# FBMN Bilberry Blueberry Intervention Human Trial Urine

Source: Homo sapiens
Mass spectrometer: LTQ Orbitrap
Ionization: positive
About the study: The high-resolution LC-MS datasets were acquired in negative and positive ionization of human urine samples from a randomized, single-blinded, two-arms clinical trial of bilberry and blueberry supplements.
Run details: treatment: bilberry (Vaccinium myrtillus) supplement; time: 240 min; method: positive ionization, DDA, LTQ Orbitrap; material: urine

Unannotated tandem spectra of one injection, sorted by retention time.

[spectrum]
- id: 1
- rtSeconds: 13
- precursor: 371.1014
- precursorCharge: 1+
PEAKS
94.873,11
120.073,11
131.900,8
131.915,9
131.934,9
131.942,9
131.951,8
131.963,14
131.979,12
131.996,11
132.026,8
132.041,9
166.904,8
168.006,8
197.034,13
197.046,11
197.110,14
197.121,15
197.159,12
197.188,13
197.209,12
197.249,9
199.207,13
200.026,17
270.163,16
282.829,8
325.846,9
325.936,7
340.866,8
340.929,49
342.865,17
348.946,8
352.871,14
355.069,100

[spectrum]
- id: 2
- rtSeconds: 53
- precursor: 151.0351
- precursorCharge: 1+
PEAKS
70.912,3
70.918,5
70.922,4
70.929,4
70.936,9
70.941,6
70.944,4
70.948,8
70.953,4
70.960,4
70.967,3
70.972,6
70.978,6
70.984,7
70.992,3
71.001,6
71.006,2
71.011,5
71.018,4
71.028,5
71.035,3
71.045,3
71.052,2
112.006,100
130.016,21
131.892,4
131.902,4
131.934,3
131.950,2
131.960,5
131.980,3
131.994,2
132.009,4
132.054,3
138.853,2
143.008,2

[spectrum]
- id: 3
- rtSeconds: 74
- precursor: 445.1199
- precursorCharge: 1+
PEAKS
120.076,14
131.917,13
131.922,11
131.962,7
131.973,9
131.989,8
132.006,8
132.017,6
132.063,8
168.011,7
170.974,7
197.040,10
197.052,17
197.101,7
197.126,11
197.157,8
197.171,9
197.218,14
199.105,6
199.210,11
200.025,16
270.171,17
281.874,6
282.039,6
283.133,5
298.989,6
325.854,8
326.039,9
340.889,8
340.944,43
342.834,8
342.876,9
348.923,6
352.877,15
409.251,9
429.088,100

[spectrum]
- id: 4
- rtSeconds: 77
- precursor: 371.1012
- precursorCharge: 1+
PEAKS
94.865,8
120.065,11
131.862,5
131.872,5
131.892,5
131.900,9
131.910,9
131.944,10
131.959,10
136.061,18
168.006,5
172.891,7
196.972,7
196.979,7
197.023,11
197.051,6
197.083,7
197.102,6
197.124,8
197.147,9
197.234,6
199.207,6
200.024,12
236.059,6
270.144,12
280.035,5
302.710,5
325.782,7
325.965,5
326.087,5
340.866,5
340.916,32
342.866,11
348.928,8
352.840,10
355.070,100

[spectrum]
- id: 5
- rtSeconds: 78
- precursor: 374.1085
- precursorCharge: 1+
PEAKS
94.865,8
120.064,13
131.897,6
131.920,7
131.942,11
131.961,12
131.979,6
131.999,9
136.076,7
142.886,7
165.054,18
168.010,7
182.081,100
197.035,10
197.051,7
197.069,6
197.083,11
197.120,15
197.137,8
197.181,6
197.226,10
198.077,11
198.111,17
199.205,9
200.024,15
225.061,9
242.088,38
270.143,15
325.835,7
326.062,6
340.821,8
340.880,6
340.928,38
342.878,13
348.924,8
352.838,15

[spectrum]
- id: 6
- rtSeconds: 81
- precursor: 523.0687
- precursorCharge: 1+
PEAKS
131.892,4
131.900,4
131.911,6
131.929,6
131.956,6
131.990,8
132.006,4
132.088,3
132.098,4
132.144,3
142.918,3
168.004,4
172.932,5
182.081,31
197.038,7
197.068,6
197.122,10
197.171,9
197.202,8
197.217,4
199.209,7
200.025,12
270.206,10
292.896,3
325.858,5
340.802,5
340.904,27
342.867,10
352.919,8
363.156,8
383.897,5
443.111,100
466.679,10
466.826,5
474.947,7
480.359,7

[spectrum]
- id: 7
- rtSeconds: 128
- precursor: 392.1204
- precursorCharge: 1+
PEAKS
120.082,6
131.864,4
131.878,5
131.885,4
131.907,4
131.925,5
131.947,4
131.959,7
131.973,4
132.041,4
142.908,3
170.973,3
172.920,4
190.858,3
196.972,3
196.992,6
197.044,6
197.070,6
197.103,4
197.123,8
197.144,4
197.170,7
197.254,7
199.211,4
200.028,8
216.089,100
227.889,3
270.188,8
277.142,3
325.821,3
325.958,4
340.885,22
342.875,9
348.916,4
352.122,3
352.895,7

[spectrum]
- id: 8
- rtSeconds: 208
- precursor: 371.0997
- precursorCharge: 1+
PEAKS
94.885,10
120.088,6
131.868,9
131.891,7
131.915,13
131.926,10
131.947,8
131.972,6
131.980,9
131.992,7
132.016,6
132.024,7
142.915,6
168.009,6
196.945,8
196.967,14
196.986,5
197.049,18
197.071,10
197.085,8
197.107,11
197.134,7
197.152,8
197.172,9
197.184,6
197.233,6
199.209,9
200.025,14
270.201,11
325.713,8
340.925,8
340.976,40
341.085,7
342.879,13
352.912,12
355.069,100

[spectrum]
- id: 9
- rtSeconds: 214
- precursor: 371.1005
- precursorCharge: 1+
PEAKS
94.868,13
120.067,15
131.879,15
131.904,7
131.914,7
131.923,17
131.955,10
131.978,8
131.988,8
132.021,8
132.077,8
142.889,8
168.006,10
172.895,7
172.911,7
196.980,15
197.005,9
197.043,8
197.064,22
197.122,14
197.165,16
197.203,14
197.244,11
199.205,11
200.023,19
270.149,16
281.146,7
325.738,11
326.035,9
340.945,49
341.016,8
341.047,10
342.867,18
348.894,10
352.849,17
355.069,100

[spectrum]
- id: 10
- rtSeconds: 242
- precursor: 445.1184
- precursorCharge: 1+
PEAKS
131.846,8
131.864,8
131.871,9
131.891,13
131.916,11
131.935,9
131.951,14
131.966,7
131.977,8
131.989,9
132.000,11
132.061,9
132.105,6
168.004,11
172.945,8
196.963,10
196.979,7
197.010,8
197.064,9
197.094,14
197.111,14
197.140,6
197.211,12
199.209,12
200.024,16
282.167,6
325.675,7
325.766,8
326.002,7
340.804,7
340.913,50
341.019,18
342.866,20
352.973,9
353.201,6
429.088,100

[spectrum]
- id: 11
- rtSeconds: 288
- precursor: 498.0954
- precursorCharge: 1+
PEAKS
131.909,12
131.919,16
131.933,13
131.981,10
132.006,9
172.909,8
197.024,10
197.047,16
197.076,10
197.126,20
197.151,11
197.219,11
197.239,15
199.209,11
200.027,18
270.171,18
275.048,29
293.058,13
319.039,19
325.064,12
325.831,8
325.854,8
326.043,8
340.916,54
342.881,18
348.929,10
352.878,19
393.088,14
409.249,13
410.116,45
436.096,8
454.105,100
466.693,22
474.932,13
480.087,37
480.297,12

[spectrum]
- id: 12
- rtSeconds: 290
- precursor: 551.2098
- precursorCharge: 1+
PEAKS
142.900,3
197.018,3
197.031,4
197.046,4
197.106,7
197.205,5
197.225,4
199.209,5
200.028,7
270.075,5
270.168,5
287.100,100
311.124,13
325.652,3
325.852,3
328.151,17
329.135,8
340.912,19
342.858,6
348.907,4
352.865,6
361.139,10
371.158,3
379.150,9
409.248,4
415.146,10
446.192,27
463.219,3
466.666,7
472.174,5
474.902,5
480.311,4
489.198,21
507.207,37
533.187,39
534.170,12
